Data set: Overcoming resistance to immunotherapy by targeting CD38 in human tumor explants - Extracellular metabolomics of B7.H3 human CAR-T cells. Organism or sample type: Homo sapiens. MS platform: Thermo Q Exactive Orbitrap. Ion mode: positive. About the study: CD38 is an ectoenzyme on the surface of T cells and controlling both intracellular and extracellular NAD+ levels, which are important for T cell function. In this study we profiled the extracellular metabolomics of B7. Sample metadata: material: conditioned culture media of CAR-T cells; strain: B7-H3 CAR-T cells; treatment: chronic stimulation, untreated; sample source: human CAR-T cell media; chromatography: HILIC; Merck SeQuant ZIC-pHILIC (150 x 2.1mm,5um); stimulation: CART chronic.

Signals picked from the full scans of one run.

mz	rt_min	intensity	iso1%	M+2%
283.030	2.30	8.1e5	-	-
220.108	2.30	7.6e5	-	-
227.139	2.30	7.4e5	-	-
305.113	2.30	7.2e5	-	-
328.140	2.30	7.1e5	-	-
194.085	2.30	6.2e5	-	-
175.119	2.30	5.4e5	-	-
206.045	2.30	4.3e5	-	-
217.104	2.32	1.0e6	-	-
133.086	2.32	5.7e5	-	-
159.092	2.34	2.6e6	-	-
169.061	2.34	1.7e6	-	-
212.150	2.34	1.1e6	-	-
200.056	2.34	7.5e5	-	-
179.082	2.36	8.0e5	-	-
186.113	2.36	7.0e5	-	-
181.097	2.38	2.3e6	13	-
196.126	2.38	1.8e6	-	-
144.048	2.38	1.3e6	-	-
138.079	2.38	1.1e6	-	-
233.103	2.38	6.7e5	-	-
537.152	2.38	6.6e5	-	-
172.116	2.38	5.6e5	-	-
109.101	2.38	5.3e5	-	-
260.059	2.38	4.3e5	-	-
270.109	2.40	1.1e6	-	-
142.061	2.40	7.1e5	-	-
196.097	2.40	6.1e5	-	-
210.124	2.40	5.4e5	-	-
173.129	2.40	5.1e5	-	-
167.074	2.40	4.8e5	-	-
206.093	2.42	2.9e6	12	-
274.129	2.42	5.2e5	-	-
178.061	2.42	4.9e5	-	-
550.223	2.42	3.6e5	-	-
127.050	2.44	3.5e6	-	-
267.145	2.44	2.5e6	20	-
241.082	2.44	1.2e6	-	-
199.072	2.44	7.5e5	-	-
123.092	2.44	5.8e5	-	-
325.086	2.44	4.9e5	-	-
195.077	2.46	3.2e6	11	-
109.040	2.46	1.2e6	-	-
168.102	2.46	1.1e6	-	-
201.076	2.46	3.6e5	-	-
234.079	2.48	1.5e6	-	-
121.076	2.48	1.4e6	-	-
141.102	2.48	1.4e6	-	-
170.131	2.48	1.3e6	-	-
136.063	2.48	1.2e6	-	-
168.079	2.48	6.5e5	-	-
384.129	2.48	5.8e5	-	-
203.103	2.48	5.1e5	-	-
308.124	2.48	4.8e5	-	-
271.056	2.48	4.0e5	-	-
124.076	2.49	1.3e6	-	-
169.141	2.49	1.2e6	-	-
154.050	2.49	6.7e5	-	-
85.040	2.49	6.0e5	-	-
120.068	2.49	5.1e5	-	-
285.108	2.49	4.4e5	-	-
268.129	2.51	8.1e5	-	-
238.119	2.51	6.5e5	-	-
211.046	2.51	4.0e5	-	-
250.119	2.53	3.9e6	12	-
199.097	2.53	2.8e6	18	-
198.053	2.53	2.0e6	-	-
222.053	2.53	1.7e6	-	-
239.049	2.53	1.2e6	-	-
264.108	2.53	9.9e5	-	-
247.108	2.53	7.5e5	-	-
295.093	2.53	6.6e5	-	-
220.082	2.53	6.2e5	-	-
209.092	2.53	5.9e5	-	-
267.098	2.53	5.4e5	-	-
152.071	2.53	4.6e5	-	-
162.066	2.53	4.5e5	-	-
138.092	2.55	1.1e6	-	-
277.082	2.55	6.4e5	-	-
317.075	2.55	6.2e5	-	-
372.129	2.55	3.9e5	-	-
279.159	2.55	3.9e5	-	-
257.064	2.55	3.6e5	-	-
98.071	2.57	3.4e6	-	-
103.087	2.57	3.1e6	-	-
101.071	2.57	1.1e6	-	-
236.103	2.57	9.1e5	-	-
222.040	2.57	3.6e5	-	-
138.066	2.59	1.3e6	-	-
149.024	2.59	9.7e5	-	-
126.055	2.59	7.0e5	-	-
243.088	2.61	4.4e5	-	-
126.068	2.61	3.8e5	-	-
260.186	2.63	1.2e6	-	-
182.082	2.63	1.2e6	-	-
156.102	2.63	6.0e5	-	-
175.087	2.63	5.9e5	-	-
169.076	2.63	5.6e5	-	-
86.097	2.63	5.3e5	-	-
243.107	2.63	4.8e5	-	-
174.113	2.63	4.1e5	-	-
271.043	2.63	3.9e5	-	-
218.103	2.63	3.6e5	-	-
137.108	2.65	1.1e6	-	-
257.113	2.65	8.4e5	-	-
110.060	2.65	7.6e5	-	-
188.128	2.65	6.4e5	-	-
147.055	2.65	6.4e5	-	-
113.035	2.65	6.0e5	-	-
269.139	2.65	5.1e5	-	-
218.139	2.65	5.0e5	-	-
112.076	2.65	5.0e5	-	-
230.066	2.65	3.6e5	-	-
168.123	2.67	3.0e6	-	-
130.086	2.67	1.2e6	-	-
116.017	2.67	9.6e5	-	-
208.097	2.67	7.0e5	-	-
112.112	2.67	5.7e5	-	-
271.093	2.67	4.8e5	-	-
157.072	2.67	4.2e5	-	-
208.072	2.67	3.6e5	-	-
197.092	2.69	2.0e6	-	-
173.079	2.69	1.3e6	-	-
198.076	2.69	5.8e5	-	-
170.045	2.71	2.7e6	10	-
100.076	2.71	1.8e6	-	-
153.066	2.71	1.7e6	-	-
89.060	2.71	1.3e6	-	-
209.129	2.71	8.4e5	-	-
182.045	2.71	7.9e5	-	-
500.197	2.71	7.4e5	-	-
110.024	2.71	4.8e5	-	-
206.139	2.71	4.2e5	-	-
166.089	2.73	1.1e6	-	-
266.114	2.73	8.2e5	-	-
202.108	2.75	3.0e6	-	-
199.144	2.75	2.6e6	9	-
298.097	2.75	1.4e6	-	-
146.045	2.75	9.0e5	-	-
256.082	2.75	5.1e5	-	-
243.134	2.75	4.4e5	-	-
183.113	2.76	3.0e6	10	-
211.108	2.76	2.9e6	-	-
185.129	2.76	2.2e6	10	-
194.093	2.76	1.1e6	-	-
228.087	2.76	1.1e6	-	-
139.050	2.76	9.5e5	-	-
157.170	2.76	7.2e5	-	-
258.080	2.76	5.0e5	-	-
170.101	2.76	4.4e5	-	-
98.071	2.78	3.2e6	-	-
215.103	2.78	3.0e6	-	-
214.071	2.78	2.4e6	-	-
181.109	2.78	1.7e6	-	-
76.039	2.78	1.2e6	-	-
101.071	2.78	1.2e6	-	-
85.076	2.78	1.1e6	-	-
323.106	2.78	1.0e6	-	-
187.060	2.78	9.3e5	-	-
228.048	2.78	4.9e5	-	-
131.082	2.78	4.8e5	-	-
195.113	2.78	4.7e5	-	-
283.093	2.78	4.7e5	-	-
210.076	2.78	4.4e5	-	-
166.042	2.78	4.3e5	-	-
115.087	2.78	4.2e5	-	-
175.098	2.78	4.1e5	-	-
177.114	2.78	3.7e5	-	-
221.092	2.80	1.6e6	19	-
111.092	2.80	9.2e5	-	-
125.082	2.80	8.7e5	-	-
166.087	2.80	7.1e5	-	-
128.082	2.80	5.7e5	-	-
206.103	2.80	5.4e5	-	-
488.197	2.80	4.8e5	-	-
164.094	2.80	4.2e5	-	-
205.109	2.80	3.8e5	-	-
161.071	2.82	1.0e6	-	-
156.059	2.82	6.0e5	-	-
157.050	2.84	3.1e6	-	-
225.087	2.84	1.5e6	-	-
166.154	2.84	6.0e5	-	-
158.070	2.84	4.7e5	-	-
202.180	2.86	3.7e6	12	-
138.055	2.86	3.0e6	-	-
206.066	2.86	6.0e5	-	-
139.039	2.86	4.7e5	-	-
138.075	2.86	4.5e5	-	-
338.135	2.86	3.7e5	-	-
250.092	2.86	3.7e5	-	-
172.061	2.86	3.7e5	-	-
128.051	2.88	2.4e6	-	-
162.103	2.88	2.3e6	10	-
188.056	2.88	1.5e6	-	-
107.061	2.88	1.3e6	-	-
108.045	2.88	6.5e5	-	-
280.102	2.88	6.1e5	-	-
262.092	2.88	5.8e5	-	-
133.076	2.88	4.5e5	-	-
279.091	2.88	4.2e5	-	-
235.108	2.88	3.8e5	-	-
182.093	2.90	2.4e6	12	-
152.082	2.90	1.7e6	-	-
73.076	2.90	1.6e6	-	-
273.108	2.90	6.5e5	-	-
476.093	2.90	4.9e5	-	-
131.061	2.90	4.1e5	-	-
84.044	2.90	4.0e5	-	-
110.071	2.92	3.2e6	8	-
112.087	2.92	2.9e6	-	-
195.077	2.92	2.6e6	13	-
157.061	2.92	2.5e6	-	-
227.066	2.92	2.4e6	12	-
166.092	2.92	2.3e6	-	-
137.082	2.92	1.1e6	-	-
235.119	2.92	7.1e5	-	-
163.098	2.92	7.1e5	-	-
179.093	2.92	6.7e5	-	-
191.093	2.92	5.9e5	-	-
212.086	2.92	5.7e5	-	-
168.113	2.92	5.0e5	-	-
211.119	2.92	4.5e5	-	-
145.097	2.92	4.3e5	-	-
456.106	2.92	3.7e5	-	-
172.006	2.92	3.6e5	-	-
74.060	2.94	1.9e6	-	-
158.118	2.94	1.7e6	-	-
127.055	2.94	1.4e6	-	-
248.103	2.94	1.2e6	-	-
244.082	2.94	6.2e5	-	-
268.108	2.94	5.4e5	-	-
289.118	2.94	5.1e5	-	-
143.045	2.94	4.3e5	-	-
262.129	2.94	4.1e5	-	-
227.055	2.94	3.9e5	-	-
120.065	2.96	1.2e6	-	-
203.082	2.96	7.7e5	-	-
146.981	2.96	6.2e5	-	-
202.144	2.96	5.0e5	-	-
252.108	2.96	4.2e5	-	-
208.072	2.96	3.8e5	-	-
277.064	2.96	3.6e5	-	-
146.060	2.98	3.0e6	9	-
144.982	2.98	1.7e6	-	-
201.124	2.98	1.6e6	-	-
314.181	2.98	1.5e6	-	-
226.108	2.98	1.4e6	-	-
297.154	2.98	6.4e5	-	-
139.087	3.00	1.9e6	-	-
180.066	3.00	1.7e6	15	-
105.034	3.00	1.3e6	-	-
118.065	3.00	1.2e6	-	-
231.098	3.00	1.1e6	-	-
116.071	3.00	1.1e6	-	-
435.151	3.00	6.1e5	-	-
168.138	3.00	5.9e5	-	-
157.035	3.00	4.1e5	-	-
218.093	3.00	4.1e5	-	-
119.061	3.01	2.4e6	-	-
174.055	3.01	1.0e6	-	-
187.054	3.01	9.2e5	-	-
264.134	3.01	8.5e5	-	-
242.223	3.01	7.2e5	-	-
80.050	3.01	6.6e5	-	-
120.048	3.01	5.3e5	-	-
272.186	3.03	4.6e5	-	-
343.096	3.03	4.6e5	-	-
191.053	3.03	4.0e5	-	-
224.030	3.03	3.7e5	-	-
244.095	3.05	8.8e5	-	-
74.097	3.05	4.8e5	-	-
228.269	3.07	2.7e6	-	-
201.087	3.07	2.5e6	-	-
123.091	3.07	1.6e6	-	-
169.061	3.07	9.9e5	-	-
237.135	3.07	7.4e5	-	-
180.077	3.07	6.5e5	-	-
139.098	3.07	5.8e5	-	-
312.051	3.07	4.0e5	-	-
215.139	3.09	3.6e6	16	-
164.082	3.09	1.9e6	11	-
188.080	3.09	1.6e6	-	-
290.069	3.09	1.4e6	-	-
228.098	3.09	1.0e6	-	-
97.072	3.09	7.8e5	-	-
97.079	3.09	7.2e5	-	-
97.073	3.09	6.1e5	-	-
447.120	3.09	6.0e5	-	-
282.120	3.09	4.3e5	-	-
220.108	3.11	1.7e6	-	-
199.054	3.11	7.3e5	-	-
150.059	3.11	5.7e5	-	-
168.090	3.11	4.7e5	-	-
145.097	3.11	4.5e5	-	-
288.108	3.11	4.2e5	-	-
213.087	3.13	3.7e6	-	-
229.155	3.13	2.2e6	15	11
122.071	3.13	1.5e6	-	-
97.079	3.13	1.0e6	-	-
124.063	3.15	5.0e5	-	-
141.102	3.17	2.1e6	-	-
303.145	3.17	6.8e5	-	-
194.118	3.17	6.0e5	-	-
276.144	3.17	4.0e5	-	-
166.109	3.17	3.7e5	-	-
264.108	3.19	1.6e6	17	-
399.028	3.19	1.2e6	22	-
98.073	3.19	9.4e5	-	-
247.108	3.19	9.2e5	-	-
218.066	3.19	8.1e5	-	-
211.072	3.19	7.9e5	-	-
176.118	3.19	7.5e5	-	-
322.140	3.19	6.9e5	-	-
205.097	3.19	6.2e5	-	-
130.050	3.19	4.7e5	-	-
319.129	3.19	4.6e5	-	-
229.272	3.19	4.6e5	-	-
237.087	3.19	4.4e5	-	-
296.060	3.19	3.9e5	-	-
424.154	3.19	3.7e5	-	-
299.070	3.21	1.2e6	-	-
199.108	3.21	1.1e6	-	-
330.166	3.21	1.0e6	-	-
248.113	3.21	9.7e5	-	-
528.202	3.21	7.7e5	-	-
253.082	3.21	6.5e5	-	-
238.108	3.21	6.0e5	-	-
160.087	3.21	3.9e5	-	-
415.002	3.21	3.6e5	-	-
160.061	3.23	1.2e6	-	-
168.066	3.24	2.7e6	10	-
234.097	3.24	1.1e6	-	-
216.050	3.24	1.0e6	-	-
216.087	3.24	9.0e5	-	-
230.102	3.24	8.9e5	-	-
279.098	3.24	7.4e5	-	-
256.129	3.24	6.9e5	-	-
171.149	3.24	6.2e5	-	-
126.066	3.26	2.2e6	-	-
313.103	3.26	2.1e6	14	-
245.113	3.26	2.0e6	11	13
148.087	3.26	1.8e6	-	-
213.106	3.26	1.7e6	-	-
253.128	3.26	1.4e6	-	-
266.139	3.26	1.2e6	-	-
297.108	3.26	1.1e6	-	-
150.055	3.26	1.0e6	-	-
214.091	3.26	1.0e6	-	-
198.076	3.26	7.7e5	-	-
223.108	3.26	5.9e5	-	-
240.143	3.26	4.3e5	-	-
340.114	3.26	4.2e5	-	-
125.107	3.26	3.8e5	-	-
339.130	3.26	3.6e5	-	-
295.140	3.28	4.4e5	-	-
250.094	3.28	4.1e5	-	-
172.061	3.30	1.2e6	-	-
284.113	3.30	3.7e5	-	-
280.129	3.32	1.3e6	18	-
290.102	3.32	1.2e6	-	-
270.155	3.32	8.6e5	-	-
244.154	3.32	8.0e5	-	-
158.093	3.32	7.1e5	-	-
269.113	3.32	5.6e5	-	-
149.082	3.32	5.4e5	-	-
152.048	3.32	5.4e5	-	-
166.050	3.32	5.1e5	-	-
140.071	3.34	3.3e6	8	-
232.082	3.34	2.7e6	-	-
197.104	3.34	1.7e6	-	-
194.093	3.34	1.6e6	-	-
246.134	3.34	1.2e6	-	-
196.108	3.34	8.4e5	-	-
254.114	3.34	7.5e5	-	-
194.085	3.34	5.3e5	-	-
283.122	3.34	5.1e5	-	-
212.056	3.34	4.7e5	-	-
154.086	3.34	4.5e5	-	-
164.067	3.34	4.4e5	-	-
174.103	3.34	4.3e5	-	-
266.102	3.36	1.9e6	-	-
302.123	3.36	6.1e5	-	-
199.072	3.36	5.4e5	-	-
170.045	3.38	1.2e6	-	-
288.119	3.38	8.2e5	-	-
214.119	3.38	4.5e5	-	-
450.170	3.38	4.0e5	-	-
187.108	3.40	2.3e6	-	-
185.056	3.40	8.5e5	-	-
217.071	3.40	6.0e5	-	-
205.082	3.40	4.8e5	-	-
142.050	3.42	3.8e6	-	-
158.118	3.42	1.1e6	-	-
255.098	3.42	6.5e5	-	-
240.087	3.42	5.0e5	-	-
239.066	3.42	4.6e5	-	-
152.093	3.42	4.0e5	-	-
326.125	3.46	2.2e6	12	-
127.081	3.46	1.9e6	-	-
165.066	3.46	1.8e6	-	-
